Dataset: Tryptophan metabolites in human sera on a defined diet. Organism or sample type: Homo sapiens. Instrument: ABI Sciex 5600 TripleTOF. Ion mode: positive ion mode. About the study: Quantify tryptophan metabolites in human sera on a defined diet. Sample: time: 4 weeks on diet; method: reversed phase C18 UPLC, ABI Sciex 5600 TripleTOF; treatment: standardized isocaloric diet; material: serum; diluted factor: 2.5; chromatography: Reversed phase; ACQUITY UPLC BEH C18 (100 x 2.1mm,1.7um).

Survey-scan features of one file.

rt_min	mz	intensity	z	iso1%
4.03	384.345	9.8e1	-	-
4.03	236.194	7.5e1	-	-
4.03	223.932	5.6e1	-	-
4.03	146.946	4.7e1	-	-
4.07	225.138	6.7e1	-	-
4.07	118.951	6.6e1	-	-
4.07	218.951	5.4e1	-	-
4.07	151.936	5.4e1	-	-
4.07	159.128	5.3e1	-	-
4.10	258.046	6.5e2	-	-
4.10	95.093	3.9e2	-	-
4.10	141.104	2.9e2	-	-
4.10	137.073	2.2e2	-	-
4.10	105.079	1.6e2	-	-
4.10	190.128	6.0e1	-	-
4.14	171.166	3.1e2	-	-
4.14	215.110	1.5e2	-	-
4.14	262.887	9.2e1	-	-
4.14	367.345	8.1e1	-	-
4.14	101.949	7.7e1	-	-
4.14	383.338	7.5e1	-	-
4.14	113.142	6.5e1	-	-
4.14	261.159	5.9e1	-	-
4.14	105.964	4.9e1	-	-
4.14	133.942	4.1e1	-	-
4.14	126.103	4.0e1	-	-
4.18	126.972	2.8e2	-	-
4.18	258.126	1.4e2	-	-
4.18	197.938	1.0e2	-	-
4.18	234.007	1.0e2	-	-
4.18	243.913	7.1e1	-	-
4.18	212.114	6.3e1	-	-
4.18	103.965	5.6e1	-	-
4.18	132.016	4.9e1	-	-
4.18	225.984	4.9e1	-	-
4.18	130.020	3.4e1	-	-
4.26	101.068	8.3e1	-	-
4.26	211.165	5.3e1	-	-
4.30	173.098	5.5e2	-	-
4.30	153.106	5.0e2	-	-
4.30	224.092	3.3e2	-	-
4.30	141.001	3.0e2	-	-
4.30	187.078	2.9e2	-	-
4.30	100.965	2.8e2	-	-
4.30	99.976	2.7e2	-	-
4.30	137.077	2.2e2	-	-
4.30	155.097	1.9e2	-	-
4.30	180.120	1.5e2	-	-
4.30	135.092	1.4e2	-	-
4.30	87.951	1.4e2	-	-
4.30	171.118	1.3e2	-	-
4.30	202.127	1.2e2	-	-
4.30	144.994	1.1e2	-	-
4.30	125.975	1.1e2	-	-
4.30	174.071	9.5e1	-	-
4.30	229.168	9.4e1	-	-
4.30	97.962	9.0e1	-	-
4.30	372.142	7.4e1	-	-
4.30	137.999	6.7e1	-	-
4.30	178.139	5.8e1	-	-
4.30	83.946	5.3e1	-	-
4.30	135.940	4.5e1	-	-
4.30	235.159	4.4e1	-	-
4.33	145.943	6.2e2	1	10
4.33	111.091	2.6e2	-	-
4.33	55.011	2.4e2	-	-
4.33	371.145	2.3e2	-	-
4.33	69.049	1.6e2	-	-
4.33	119.098	1.1e2	-	-
4.33	99.956	6.0e1	-	-
4.33	70.070	4.8e1	-	-
4.33	102.963	3.7e1	-	-
4.33	108.971	3.7e1	-	-
4.37	208.967	4.7e2	-	-
4.37	203.075	2.3e2	-	-
4.37	135.958	1.8e2	-	-
4.37	154.101	1.8e2	-	-
4.37	144.079	1.8e2	-	-
4.37	303.915	1.6e2	-	-
4.37	182.100	1.5e2	-	-
4.37	165.107	1.3e2	-	-
4.37	201.134	1.3e2	-	-
4.37	181.101	1.3e2	-	-
4.37	196.933	1.3e2	-	-
4.37	158.169	1.2e2	-	-
4.37	163.091	1.2e2	-	-
4.37	97.036	1.1e2	-	-
4.37	191.955	1.1e2	-	-
4.37	178.104	1.0e2	-	-
4.37	111.971	1.0e2	-	-
4.37	160.979	9.8e1	-	-
4.37	113.043	9.6e1	-	-
4.37	186.003	9.4e1	-	-
4.37	184.904	9.4e1	-	-
4.37	121.111	9.0e1	-	-
4.37	217.884	8.9e1	-	-
4.37	91.514	7.8e1	-	-
4.37	201.977	6.7e1	-	-
4.37	91.020	6.2e1	-	-
4.37	84.087	5.5e1	-	-
4.37	67.027	4.9e1	-	-
4.41	160.149	5.7e2	-	-
4.41	126.066	3.2e2	-	-
4.41	139.020	2.7e2	-	-
4.41	107.058	1.7e2	-	-
4.41	358.243	1.1e2	-	-
4.41	56.053	9.2e1	-	-
4.41	385.351	5.1e1	-	-
4.41	75.050	4.0e1	-	-
4.45	118.097	5.9e2	-	-
4.45	200.151	2.4e2	-	-
4.45	124.052	2.3e2	-	-
4.45	128.081	1.9e2	-	-
4.45	73.950	1.8e2	-	-
4.45	115.096	1.6e2	-	-
4.45	113.116	1.6e2	-	-
4.45	84.003	1.6e2	-	-
4.45	79.005	1.4e2	-	-
4.45	74.065	1.3e2	-	-
4.45	168.119	1.0e2	-	-
4.45	163.955	9.9e1	-	-
4.45	165.084	7.9e1	-	-
4.45	109.037	6.4e1	-	-
4.45	74.943	6.0e1	-	-
4.45	160.111	5.8e1	-	-
4.53	142.136	2.8e2	-	-
4.56	209.115	1.7e2	-	-
4.56	81.023	4.4e1	-	-
4.56	88.083	3.4e1	-	-
4.60	180.118	4.7e2	-	-
4.60	95.093	2.8e2	-	-
4.60	141.105	2.5e2	-	-
4.60	155.123	1.7e2	-	-
4.60	137.108	1.5e2	-	-
4.60	82.020	5.9e1	-	-
4.64	225.982	1.1e2	-	-
4.64	115.084	9.7e1	-	-
4.64	219.085	9.6e1	-	-
4.64	172.012	8.8e1	-	-
4.64	198.096	8.3e1	-	-
4.64	123.128	7.9e1	-	-
4.64	125.071	7.7e1	-	-
4.64	170.100	7.7e1	-	-
4.64	185.210	7.2e1	-	-
4.68	177.108	5.6e2	-	-
4.68	186.975	5.2e2	-	-
4.68	175.136	4.5e2	-	-
4.68	107.094	2.2e2	-	-
4.68	116.117	2.0e2	-	-
4.68	313.178	1.9e2	-	-
4.68	98.104	1.6e2	-	-
4.68	234.115	1.5e2	-	-
4.68	465.501	1.1e2	-	-
4.68	253.207	1.0e2	-	-
4.68	97.073	1.0e2	-	-
4.68	327.117	9.1e1	-	-
4.68	305.191	8.7e1	-	-
4.68	193.145	8.6e1	-	-
4.68	239.263	7.8e1	-	-
4.68	372.144	7.4e1	-	-
4.68	110.969	7.3e1	-	-
4.68	367.345	6.9e1	-	-
4.68	98.069	6.0e1	-	-
4.68	223.089	5.7e1	-	-
4.68	68.998	5.6e1	-	-
4.72	157.981	3.0e2	-	-
4.72	280.206	2.2e2	-	-
4.72	341.134	2.1e2	-	-
4.72	261.158	1.9e2	-	-
4.72	258.127	1.6e2	-	-
4.72	271.291	1.5e2	-	-
4.72	270.309	1.5e2	-	-
4.72	151.125	1.3e2	-	-
4.72	209.137	1.2e2	-	-
4.72	221.179	1.2e2	-	-
4.72	102.021	1.2e2	-	-
4.72	148.949	1.1e2	-	-
4.72	355.154	1.1e2	-	-
4.72	171.013	9.9e1	-	-
4.72	167.092	9.3e1	-	-
4.72	132.114	7.5e1	-	-
4.72	113.069	7.0e1	-	-
4.72	163.129	6.3e1	-	-
4.72	113.142	6.1e1	-	-
4.72	101.949	5.8e1	-	-
4.72	91.512	5.7e1	-	-
4.72	75.950	5.7e1	-	-
4.72	122.091	5.4e1	-	-
4.72	136.126	4.8e1	-	-
4.76	126.975	3.0e2	-	-
4.76	203.073	2.9e2	-	-
4.76	331.246	2.7e2	-	-
4.76	120.055	2.0e2	-	-
4.76	236.196	1.1e2	-	-
4.79	185.146	6.7e2	-	-
4.79	158.132	5.0e2	-	-
4.79	168.119	2.2e2	-	-
4.79	234.007	2.0e2	-	-
4.79	141.104	1.5e2	-	-
4.79	199.123	1.4e2	-	-
